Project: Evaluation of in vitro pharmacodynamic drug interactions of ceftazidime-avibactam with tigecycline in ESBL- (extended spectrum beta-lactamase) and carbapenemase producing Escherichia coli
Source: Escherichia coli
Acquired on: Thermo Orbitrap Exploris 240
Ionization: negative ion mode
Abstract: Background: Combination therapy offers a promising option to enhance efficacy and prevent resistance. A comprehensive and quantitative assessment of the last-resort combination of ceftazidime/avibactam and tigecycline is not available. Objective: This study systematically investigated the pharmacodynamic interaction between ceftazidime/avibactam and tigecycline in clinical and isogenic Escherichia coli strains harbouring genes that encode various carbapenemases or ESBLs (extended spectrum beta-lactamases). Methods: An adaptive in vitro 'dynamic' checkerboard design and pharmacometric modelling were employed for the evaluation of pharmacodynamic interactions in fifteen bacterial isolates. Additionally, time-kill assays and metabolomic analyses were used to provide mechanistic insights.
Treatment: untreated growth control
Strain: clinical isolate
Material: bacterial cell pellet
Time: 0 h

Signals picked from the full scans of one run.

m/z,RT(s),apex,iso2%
131.0365,98,4.3e5,-
198.0787,98,3.5e5,-
150.0674,98,3.3e5,-
210.0786,98,2.7e5,-
184.0630,98,2.6e5,-
212.0944,98,2.3e5,-
144.0569,98,2.3e5,-
189.0784,98,2.0e5,-
205.0732,98,1.9e5,-
162.0675,98,1.9e5,-
177.0783,98,1.8e5,-
237.0895,98,1.8e5,-
239.1052,98,1.7e5,-
196.0630,98,1.6e5,-
108.0568,98,1.6e5,-
216.0893,98,1.4e5,-
252.1003,98,1.3e5,-
137.0246,98,1.3e5,-
149.0471,98,1.3e5,-
161.0471,98,1.3e5,-
211.0739,98,1.3e5,-
174.0787,98,1.3e5,-
190.0736,98,1.2e5,-
156.0569,98,1.2e5,-
228.0892,98,1.1e5,-
139.0072,99,3.6e5,-
135.0202,99,1.1e5,-
196.0712,99,1.5e5,-
93.0347,99,1.5e5,-
136.8633,99,1.3e5,-
184.9916,100,8.4e5,-
163.0403,100,7.6e5,-
714.0413,100,1.6e5,-
107.0365,101,1.3e6,-
145.0521,101,9.2e5,-
217.0178,101,8.0e5,-
107.0445,101,7.7e5,-
131.0364,101,5.6e5,-
157.0522,101,5.4e5,-
130.0592,101,3.5e5,-
110.0361,101,3.5e5,-
136.0518,101,3.3e5,-
104.0255,101,2.1e5,-
173.0836,101,1.7e5,-
81.0459,101,1.5e5,-
112.0171,102,4.5e5,-
317.0914,102,2.0e5,-
209.0127,102,1.8e5,-
270.0443,102,1.2e5,-
405.1443,103,9.6e5,-
134.8948,103,4.8e5,-
245.0294,103,4.5e5,-
261.0033,103,2.5e5,-
186.1137,103,2.5e5,-
227.0233,103,1.9e5,-
340.1883,103,1.7e5,-
250.0392,103,1.6e5,-
193.0232,103,1.2e5,-
376.1650,103,1.1e5,-
167.8370,103,8.3e5,-
171.8320,103,2.9e5,-
136.8918,103,1.6e5,-
143.1079,104,1.4e5,-
285.1458,105,3.5e5,19
521.2290,105,1.5e5,-
383.0572,106,4.4e5,-
374.0356,106,3.3e5,-
171.0425,106,2.2e5,-
136.8633,106,1.5e5,-
265.0113,106,1.1e5,-
106.0411,107,1.1e6,-
155.8744,107,3.9e5,-
139.0072,107,1.9e5,-
157.8725,107,1.4e5,-
199.0072,108,4.1e5,-
145.0521,108,5.9e5,-
107.0364,108,5.9e5,-
107.0445,108,5.2e5,-
132.0569,108,4.9e5,-
130.0412,108,4.0e5,-
133.0521,108,2.9e5,-
131.0365,108,2.7e5,-
148.0518,108,2.4e5,-
105.0459,108,2.0e5,-
136.0517,108,1.9e5,-
150.0674,108,1.7e5,-
97.0408,108,1.7e5,-
134.0725,108,1.6e5,-
144.0569,108,1.3e5,-
162.0674,108,1.3e5,-
61.0181,109,2.3e6,-
361.1180,109,3.2e5,-
271.1665,109,1.2e5,-
233.1045,109,3.0e5,-
166.0511,109,1.1e5,-
512.1534,109,1.1e5,-
465.1956,110,3.0e5,-
471.1267,110,1.8e5,-
282.2520,110,1.4e5,-
227.0233,111,2.7e5,-
